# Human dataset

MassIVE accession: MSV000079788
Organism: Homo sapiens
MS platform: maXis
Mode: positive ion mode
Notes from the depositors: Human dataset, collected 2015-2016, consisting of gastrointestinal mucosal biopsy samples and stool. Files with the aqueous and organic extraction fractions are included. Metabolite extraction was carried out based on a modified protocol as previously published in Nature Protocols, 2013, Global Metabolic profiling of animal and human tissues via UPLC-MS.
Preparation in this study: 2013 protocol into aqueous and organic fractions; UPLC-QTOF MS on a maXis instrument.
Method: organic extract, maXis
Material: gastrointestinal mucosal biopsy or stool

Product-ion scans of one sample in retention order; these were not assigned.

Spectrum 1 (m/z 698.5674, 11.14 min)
622.0385[69]
536.5048[53]
520.5223[49]
519.5029[41]
518.4981[194]
506.5051[40]
266.2848[54]
265.2747[81]
264.2710[303]
264.1349[41]
253.2831[67]
252.2720[48]
214.0460[44]
184.0767[1000]
165.0934[44]

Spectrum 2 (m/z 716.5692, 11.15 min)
698.5552[54]
537.5084[62]
536.5051[111]
520.5077[48]
519.4961[87]
518.4945[204]
506.4949[82]
282.2797[148]
265.2730[235]
264.2699[1000]
253.2710[51]
252.2690[239]
185.0770[42]
184.0742[578]

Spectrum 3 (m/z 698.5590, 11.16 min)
622.0287[147]
536.5079[48]
520.5006[88]
519.4922[60]
518.5680[42]
518.5024[107]
444.3210[59]
391.2639[41]
380.2546[49]
379.1507[51]
363.1976[42]
282.2791[114]
266.2824[49]
264.2708[442]
262.8153[48]
254.2478[76]
253.2775[49]
252.2689[66]
184.0742[1000]
162.9961[43]
151.9500[43]
151.8202[42]
146.9790[44]
124.9989[66]
111.0808[41]
58.9384[52]

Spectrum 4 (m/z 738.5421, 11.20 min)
738.5406[794]
705.5948[50]
680.4915[83]
557.5134[55]
556.5018[66]
523.5233[46]
523.2552[56]
521.2593[69]
484.3141[51]
416.2115[45]
414.2115[72]
354.1840[51]
283.2802[43]
282.2780[51]
264.2679[45]
209.0865[41]
185.0772[81]
184.0724[1000]
146.9796[54]

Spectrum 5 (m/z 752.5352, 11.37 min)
752.5334[139]
694.4621[54]
693.4622[105]
570.4693[47]
569.4666[145]
547.4797[112]
185.0800[127]
184.0772[1000]
146.9845[251]

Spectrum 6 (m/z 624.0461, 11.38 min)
622.0432[1000]
558.0289[48]
540.0175[147]
477.9991[52]

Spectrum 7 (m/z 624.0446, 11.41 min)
622.0413[1000]
558.0270[45]
540.0154[134]
477.9984[60]
393.9781[41]

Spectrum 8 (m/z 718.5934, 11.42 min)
556.5356[98]
539.5273[140]
538.5244[311]
520.5130[48]
284.2959[88]
272.2613[58]
266.2866[82]
185.0782[71]
184.0753[1000]

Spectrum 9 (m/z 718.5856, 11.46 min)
557.5334[51]
556.5291[93]
539.5231[137]
538.5196[423]
284.2940[135]
272.2601[83]
266.2842[86]
264.2681[42]
185.0767[85]
184.0737[1000]

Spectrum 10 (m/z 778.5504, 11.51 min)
778.5498[588]
721.4835[60]
720.4775[236]
719.4750[392]
597.4896[84]
596.4834[278]
595.4816[502]
574.5024[88]
573.4978[242]
465.2501[47]
185.0792[96]
184.0772[1000]
147.9853[76]
146.9844[840]

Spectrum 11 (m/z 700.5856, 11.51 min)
682.5732[61]
521.5203[43]
520.5181[137]
502.5080[87]
282.2841[122]
265.2766[182]
264.2739[1000]
252.2733[103]
184.0769[865]

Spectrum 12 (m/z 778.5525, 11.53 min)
778.5519[519]
721.4836[48]
720.4796[207]
719.4767[367]
596.4863[231]
595.4819[515]
574.5029[144]
573.5000[209]
439.2323[58]
184.0773[1000]
146.9848[786]

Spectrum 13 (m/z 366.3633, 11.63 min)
366.3638[491]
331.3285[344]
296.2832[272]
184.1633[282]
184.0688[472]
177.1579[210]
173.1291[246]
163.1402[385]
161.1263[250]
156.9999[219]
153.1198[210]
149.1277[260]
147.1129[369]
145.0976[453]
139.1084[323]
135.1143[405]
128.1012[316]
125.0938[431]
123.1296[263]
123.1128[227]
121.1136[282]
121.0976[253]
114.0891[280]
111.0776[316]
109.0983[292]
107.0836[1000]
95.0807[361]
91.0511[292]

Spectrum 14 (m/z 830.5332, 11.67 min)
828.5315[196]
770.4618[79]
769.4609[119]
647.5844[53]
647.4792[46]
646.4665[63]
645.4667[193]
624.4940[46]
623.4891[53]
505.3345[40]
500.3030[43]
489.3407[80]
489.2253[42]
304.0839[53]
283.0108[129]
185.0713[84]
184.0686[1000]
146.9771[230]

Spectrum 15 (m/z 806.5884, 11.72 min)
806.5876[56]
804.5716[109]
745.4963[77]
622.5029[51]
621.5015[114]
185.0811[65]
184.0784[1000]
146.9857[143]

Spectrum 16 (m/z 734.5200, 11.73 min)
731.5580[45]
593.5284[47]
552.5935[42]
550.5032[289]
549.5030[622]
386.2888[59]
385.2849[114]
324.2609[48]
313.2827[43]
311.2633[55]
239.2432[49]
237.2247[52]
219.2161[70]
185.0813[89]
184.0783[1000]
149.1366[49]
135.1165[53]
123.1211[63]
111.1203[60]
109.1040[67]

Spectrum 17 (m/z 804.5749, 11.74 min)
804.5736[432]
746.5031[165]
745.4989[329]
623.5097[64]
622.5066[236]
621.5030[536]
600.5229[72]
599.5195[173]
465.2496[56]
185.0814[52]
184.0791[1000]
146.9859[697]

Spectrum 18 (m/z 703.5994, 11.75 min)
541.5521[54]
540.5486[89]
523.5432[126]
522.5388[282]
302.3157[44]
284.3024[162]
266.2921[72]
256.2705[48]
185.0818[56]
184.0789[1000]

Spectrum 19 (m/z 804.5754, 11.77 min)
804.5745[619]
747.5042[55]
746.5005[209]
745.4979[423]
623.5110[69]
622.5073[272]
621.5026[608]
600.5221[97]
599.5195[209]
465.2488[86]
263.2428[43]
184.0790[1000]
146.9859[874]

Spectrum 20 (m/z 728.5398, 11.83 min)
728.5399[109]
669.4634[79]
545.4697[80]
523.4872[67]
184.0786[1000]
146.9858[187]

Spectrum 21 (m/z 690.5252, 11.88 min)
551.5069[113]
550.5043[558]
549.5006[1000]
431.2627[40]
313.2835[96]
280.2741[174]
265.3186[47]
254.2522[61]
239.2429[93]
237.2268[53]
219.2149[70]
184.0789[167]
167.1424[59]
151.1543[48]
150.1434[64]
137.1357[63]
123.1214[81]
121.1048[95]
111.0877[62]
109.1042[63]
95.0857[46]

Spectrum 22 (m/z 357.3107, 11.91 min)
312.3238[94]
289.2712[83]
284.3005[60]
282.1282[60]
265.2692[84]
264.2732[415]
254.9411[84]
240.0573[95]
236.2444[69]
230.0558[74]
228.8934[66]
214.0047[69]
202.0647[57]
185.0788[84]
184.0777[1000]
181.0134[88]
162.0799[60]
139.0379[54]
135.1187[83]
135.0841[88]
130.0786[74]
129.0717[78]
126.8636[115]
125.0037[92]
123.1212[89]
121.1047[92]
118.9791[83]
96.0808[95]

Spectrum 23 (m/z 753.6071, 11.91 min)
753.6057[62]
695.5341[50]
694.5323[128]
571.5376[54]
570.5349[121]
185.0804[79]
184.0784[1000]
146.9858[62]

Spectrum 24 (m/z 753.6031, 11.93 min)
753.6027[89]
695.5334[74]
694.5289[138]
571.5370[48]
570.5327[163]
185.0807[69]
184.0776[1000]
146.9846[122]
125.0011[48]

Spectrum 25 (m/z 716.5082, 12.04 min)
577.4991[134]
576.4957[418]
575.4907[1000]
313.2654[41]
265.2471[40]
263.2296[66]
239.2312[47]
237.2169[43]
184.0700[297]
137.1281[40]
123.1143[44]
121.0969[43]
109.0979[54]

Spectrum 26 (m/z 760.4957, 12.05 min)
577.4993[56]
576.4965[132]
575.4900[241]
478.3180[58]
476.3036[74]
239.2313[46]
185.0737[87]
184.0694[1000]
146.9777[62]

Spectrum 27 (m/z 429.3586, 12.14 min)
429.3587[148]
345.2652[43]
233.1458[88]
219.1300[109]
215.1340[58]
205.1156[194]
204.1074[41]
201.1205[57]
191.0992[178]
187.1054[59]
177.1213[46]
177.0857[198]
175.1063[88]
173.1261[48]
173.0896[42]
166.0889[99]
165.0856[1000]
164.1094[54]
163.1061[224]
159.1138[53]
149.0913[139]
137.0921[64]
135.0759[60]

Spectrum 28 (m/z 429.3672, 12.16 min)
429.3643[126]
289.2132[51]
233.1515[53]
220.1367[43]
219.1344[113]
205.1186[153]
201.1223[42]
191.1037[122]
190.0975[56]
189.1227[41]
187.1081[47]
179.1041[43]
178.0901[58]
177.0887[192]
175.1084[122]
173.1280[58]
166.0917[116]
165.0885[1000]
163.1094[221]
159.1131[50]
149.1289[53]
149.0934[133]
137.0951[51]
135.0796[60]

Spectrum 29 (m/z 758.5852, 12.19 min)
758.5840[107]
185.0800[104]
184.0788[1000]

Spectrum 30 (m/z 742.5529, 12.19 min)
603.5399[116]
602.5333[192]
601.5286[489]
599.5117[41]
265.2569[65]
263.2400[51]
185.0789[57]
184.0770[1000]
